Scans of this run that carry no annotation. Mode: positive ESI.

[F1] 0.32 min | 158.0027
153.0337;2.7% 148.0181;2.1% 125.0024;100.0% 113.0599;5.3% 106.9921;20.0% 97.0079;37.4% 95.0493;3.7% 78.9974;9.3% 72.9377;2.4% 72.0811;4.1%

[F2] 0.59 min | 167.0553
167.0555;100.0% 151.0238;9.0% 149.0581;5.7% 149.0452;10.6% 143.9763;5.1% 131.1278;5.2% 125.0711;5.5% 123.0806;4.8% 121.1010;11.5% 116.9659;6.1% 109.0649;5.7% 107.0857;12.2% 95.0492;10.0% 93.0700;6.5% 89.8622;5.2% 84.0045;4.6% 67.0546;5.9%

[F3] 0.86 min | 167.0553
167.0555;100.0% 151.0235;6.6% 149.0450;13.8% 143.9768;8.3% 139.1099;5.0% 138.9863;5.3% 121.1018;5.4% 120.9378;4.5% 116.9663;9.1% 111.0919;5.0% 107.0858;7.9% 95.0494;9.7% 84.9600;5.3% 84.0807;4.8% 81.0700;7.0% 58.9656;4.8% 57.0703;5.8%

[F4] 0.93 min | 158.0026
125.0025;100.0% 113.0599;4.3% 106.9921;23.5% 97.0079;37.3% 95.0495;3.9% 78.9975;6.5% 72.0813;3.3%

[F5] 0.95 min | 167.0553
167.0555;100.0% 149.0441;14.5% 143.9759;7.7% 133.1161;5.2% 121.1014;9.4% 116.9661;9.2% 115.9691;6.0% 109.0647;6.5% 107.0854;7.2% 95.0494;11.6% 93.0697;5.7% 81.0701;9.8% 79.0546;5.7%

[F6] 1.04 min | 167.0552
167.0553;100.0% 149.0448;15.3% 143.9763;7.2% 125.0821;7.1% 121.1012;9.0% 114.8992;6.3% 95.0490;6.6% 93.0702;7.9% 84.9607;7.0% 79.0548;6.8% 69.0712;5.6%

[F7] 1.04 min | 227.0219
227.0206;100.0% 213.0476;37.5% 167.8172;40.9% 146.0461;37.8% 90.8736;39.9% 69.0704;49.7%

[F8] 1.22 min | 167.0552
167.0555;100.0% 156.9013;5.3% 151.0238;9.5% 149.0577;5.9% 149.0451;10.4% 143.9759;9.0% 121.1011;8.6% 116.9658;7.4% 107.0854;7.4% 95.0494;6.4% 69.0709;5.4%

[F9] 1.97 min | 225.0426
225.0422;100.0% 213.0370;1.8% 152.0353;1.5%

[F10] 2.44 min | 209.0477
209.0463;17.3% 203.9383;100.0% 135.0233;21.2% 90.0104;14.5% 85.9087;15.6%

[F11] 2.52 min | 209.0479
209.0454;26.2% 203.9380;100.0% 185.9269;16.8% 135.0226;20.2% 57.0706;15.7%

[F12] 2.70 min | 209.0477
209.0472;38.5% 203.9381;100.0% 131.0490;22.7% 103.0541;31.8% 92.9278;19.8%

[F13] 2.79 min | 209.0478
209.0470;24.8% 207.0595;23.2% 203.9382;100.0% 135.0229;25.4% 110.1313;20.5% 75.0436;23.2% 66.0096;24.3% 53.9719;19.0%

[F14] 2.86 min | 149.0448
149.0449;69.0% 121.0381;12.6% 121.0283;56.9% 115.9700;10.1% 111.0435;11.7% 93.0704;12.6% 93.0373;69.5% 91.0578;100.0% 75.0266;29.0% 73.0474;38.9% 66.0218;8.8% 65.0391;16.9%

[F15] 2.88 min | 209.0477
203.9380;100.0% 107.0861;25.1% 57.0704;23.5%

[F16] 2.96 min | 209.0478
209.0475;37.8% 203.9385;100.0% 185.9268;33.6% 65.8850;18.9% 53.0348;19.0%

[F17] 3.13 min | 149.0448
149.0443;69.7% 121.0384;14.3% 121.0288;79.9% 117.0782;8.3% 115.9704;14.2% 93.0705;12.2% 93.0367;38.7% 91.0578;100.0% 75.0265;34.2% 73.0475;45.6% 65.0391;24.6%

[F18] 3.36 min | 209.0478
203.9384;100.0% 185.9269;30.1% 93.0701;28.5% 69.0699;30.5%

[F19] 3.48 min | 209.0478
209.0475;31.6% 203.9374;100.0% 171.9096;26.9%

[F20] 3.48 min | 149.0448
149.0447;64.2% 121.0385;13.6% 121.0283;82.3% 115.9708;11.3% 93.0374;50.5% 91.0578;100.0% 75.0268;22.2% 73.0473;49.9% 65.0391;10.1% 59.0900;9.4%

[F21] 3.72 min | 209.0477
203.9382;100.0% 193.8644;21.4% 139.9812;27.7% 137.9010;21.3% 135.1180;26.4% 82.0602;21.0% 70.8980;22.5%

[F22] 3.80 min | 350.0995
350.0988;100.0% 303.3222;10.1% 253.8209;5.3% 74.0968;6.9% 54.9364;4.7%

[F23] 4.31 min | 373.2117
357.0674;2.7% 319.0682;2.3% 300.1222;2.3% 287.0072;2.9% 286.1066;30.8% 268.1292;4.1% 268.0963;100.0% 224.7703;3.4% 93.0547;2.5% 91.0578;13.5% 74.0969;12.2% 73.0471;4.3%

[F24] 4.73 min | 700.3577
314.1380;22.0% 286.1067;31.6% 268.1292;3.3% 268.0963;100.0% 167.9470;2.1% 74.0969;2.7%

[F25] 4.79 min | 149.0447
149.0442;66.7% 121.0286;77.6% 111.0441;11.2% 93.0705;11.5% 93.0374;46.8% 92.0125;9.2% 91.0577;100.0% 75.0267;22.6% 73.0474;41.6% 65.0392;24.0%

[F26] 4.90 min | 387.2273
387.2331;4.2% 314.1379;4.9% 286.1062;32.2% 268.1292;3.2% 268.0964;100.0% 228.8864;2.2% 199.9813;2.5% 74.0969;12.2% 70.9000;2.2% 58.0871;2.6%

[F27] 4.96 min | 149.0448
149.0441;47.6% 121.0386;16.5% 121.0284;66.2% 115.9705;13.2% 111.0435;11.0% 98.9221;8.8% 93.0695;9.6% 93.0371;45.0% 91.0578;100.0% 75.0266;27.4% 73.0472;33.0% 65.0392;16.9%

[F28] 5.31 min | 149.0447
149.0446;75.2% 121.0386;18.0% 121.0283;100.0% 93.0367;46.3% 91.0578;98.8% 87.0123;10.5% 75.0266;29.3% 73.0472;45.7% 65.0391;35.8%

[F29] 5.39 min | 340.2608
100.9556;2.8% 98.9844;40.6% 94.0144;2.9% 91.0578;5.9% 74.0969;100.0% 57.0704;10.7%

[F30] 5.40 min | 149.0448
149.0439;49.2% 131.0487;8.9% 121.0397;20.5% 121.0285;100.0% 111.0439;9.4% 93.0368;24.8% 91.0578;75.6% 75.0267;15.7% 73.0473;28.9% 65.0392;27.7%

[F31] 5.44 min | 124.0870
124.0869;100.0% 100.0398;4.9% 83.0607;7.4%

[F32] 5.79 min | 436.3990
391.9179;6.0% 317.2290;4.9% 303.3440;7.2% 74.0969;100.0% 61.8935;4.3% 57.0704;12.6%

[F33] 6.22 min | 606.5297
356.3589;4.4% 303.3129;9.7% 74.0970;100.0% 57.0704;12.0%

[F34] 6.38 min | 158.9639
118.0400;11.0% 102.1055;5.4% 90.9771;100.0% 72.0450;6.5% 66.0345;10.1% 65.0704;4.8%

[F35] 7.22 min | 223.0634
223.0630;100.0% 120.1013;46.0% 117.0796;38.3%

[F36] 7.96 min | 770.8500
442.2073;2.8% 430.9121;3.4% 362.9259;8.8% 294.9377;4.0% 256.3094;2.2% 243.2914;2.5% 226.9512;100.0% 224.2284;5.6% 158.9638;62.6% 90.9770;64.6%

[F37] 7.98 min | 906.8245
815.7595;2.3% 449.8108;2.2% 430.9123;5.9% 362.9249;20.9% 294.9389;7.2% 272.9662;2.1% 226.9512;100.0% 226.9252;4.1% 224.8005;3.6% 193.2365;2.0% 158.9639;51.4% 90.9771;48.6% 66.9157;2.2%

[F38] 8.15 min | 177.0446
177.0450;10.5% 171.9473;8.7% 159.1163;4.5% 154.0286;100.0% 153.9367;42.5% 149.0231;5.1% 135.9262;13.0% 131.0854;3.9% 118.9676;3.5% 116.9714;4.2% 94.8999;8.5% 79.9559;5.4% 59.0498;12.3% 58.0658;15.1%

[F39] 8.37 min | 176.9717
167.0543;2.3% 167.0219;14.6% 159.1163;4.5% 154.0286;100.0% 153.9559;3.1% 149.0235;6.4% 149.0118;38.8% 146.9608;7.3% 131.0847;5.3% 131.0012;7.3% 128.9505;5.7% 112.9905;4.0% 103.8969;2.4% 98.9756;2.7% 79.9560;3.6% 74.9763;2.3% 59.0497;15.3% 58.0657;15.4% 56.9654;11.3% 55.9352;4.6%

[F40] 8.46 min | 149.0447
149.0449;56.6% 121.0366;9.2% 121.0286;48.9% 115.9702;27.4% 93.0700;11.1% 93.0368;37.0% 91.0577;100.0% 75.0266;32.3% 74.9243;7.9% 73.0472;49.1% 71.0966;9.7%

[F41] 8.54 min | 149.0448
149.0457;42.1% 121.0384;11.0% 121.0283;25.0% 115.9700;20.0% 93.0367;29.2% 91.0578;100.0% 75.0266;26.1% 73.0473;38.0% 65.0391;8.8%

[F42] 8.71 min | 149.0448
149.0442;57.0% 138.9855;13.8% 121.0285;30.5% 115.9699;26.4% 113.9635;7.8% 93.0371;48.8% 91.0577;100.0% 75.0266;19.7% 73.0472;34.5% 72.9622;8.1%

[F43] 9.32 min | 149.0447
149.0448;69.3% 138.9854;9.0% 121.0653;9.2% 121.0379;8.3% 121.0286;36.1% 115.9699;20.4% 93.0372;52.4% 91.0578;100.0% 75.0266;17.6% 73.0474;50.5%

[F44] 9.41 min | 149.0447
149.0448;71.1% 121.0284;29.0% 121.0183;7.1% 116.9669;9.0% 115.9700;18.0% 93.0371;60.2% 92.9490;8.6% 91.0578;100.0% 75.0266;19.1% 73.0474;43.6% 61.8992;6.8%

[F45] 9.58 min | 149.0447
149.0452;64.5% 121.0283;23.1% 116.9660;9.8% 115.9700;14.1% 93.0702;7.0% 93.0371;49.5% 91.0578;100.0% 75.0264;23.6% 73.0473;42.3%

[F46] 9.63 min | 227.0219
227.0208;100.0% 152.9846;28.4% 152.8568;31.6% 85.1021;24.9%

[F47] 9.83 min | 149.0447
149.0444;61.1% 138.9866;7.4% 133.0148;8.5% 121.0645;9.9% 121.0284;26.3% 115.9700;23.0% 107.9054;8.0% 93.0371;53.7% 91.0578;100.0% 75.0266;28.0% 73.0471;38.5% 65.0391;12.1% 64.0850;6.6% 53.9790;9.3%

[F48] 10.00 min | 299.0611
299.0614;100.0% 285.0276;61.3% 283.0541;6.4% 283.0258;7.3% 269.8571;5.6% 268.9956;19.3% 252.2051;5.0% 227.0412;9.3% 221.0815;6.6% 221.0500;9.8% 93.0540;6.1% 91.0575;16.7% 73.0473;10.1% 70.9121;4.5%

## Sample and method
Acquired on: Q Exactive HF
Preparation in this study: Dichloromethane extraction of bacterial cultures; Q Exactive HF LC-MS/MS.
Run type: pooled QC
Title: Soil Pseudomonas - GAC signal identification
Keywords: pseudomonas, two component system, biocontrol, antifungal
